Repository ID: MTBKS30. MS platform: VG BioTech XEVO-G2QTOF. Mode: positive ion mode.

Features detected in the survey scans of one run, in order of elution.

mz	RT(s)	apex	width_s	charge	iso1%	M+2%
296.062	51	6.5e2	1	-	-	-
380.062	51	6.0e2	1	-	-	-
410.979	51	3.7e2	1	-	-	-
418.019	51	3.5e2	1	-	-	-
209.957	51	8.7e2	1	-	-	-
360.106	51	8.1e2	1	-	-	-
223.969	51	3.5e2	1	-	-	-
175.120	51	8.1e2	2	-	-	-
112.897	51	3.2e2	1	-	-	-
187.035	51	3.2e2	1	-	-	-
397.863	51	3.1e2	1	-	-	-
222.030	51	8.5e2	1	-	-	-
167.022	51	6.6e2	1	-	-	-
348.774	51	3.7e2	2	-	-	-
608.817	51	3.7e2	1	-	-	-
342.119	51	3.6e2	1	-	-	-
176.894	51	3.1e2	2	-	-	-
373.021	51	4.7e2	1	-	-	-
74.024	51	3.6e2	1	-	-	-
141.055	51	3.2e2	2	-	-	-
133.061	52	7.0e2	1	-	-	-
410.980	52	5.8e2	1	-	-	-
322.152	52	5.8e2	1	-	-	-
306.165	52	4.8e2	1	-	-	-
517.009	52	3.6e2	1	-	-	-
472.866	52	3.3e2	1	-	-	-
116.035	52	8.0e2	1	-	-	-
322.157	52	4.8e2	1	-	-	-
175.114	52	3.4e2	1	-	-	-
88.039	52	5.4e2	1	-	-	-
420.131	52	4.8e2	1	-	-	-
98.059	52	4.2e2	1	-	-	-
221.031	52	3.2e2	1	-	-	-
434.922	52	3.2e2	1	-	-	-
134.081	52	8.7e2	2	-	-	-
305.150	52	7.0e2	1	-	-	-
162.100	52	4.0e2	1	-	-	-
490.177	52	5.8e2	1	-	-	-
300.997	52	3.5e2	1	-	-	-
310.822	52	5.4e2	1	-	-	-
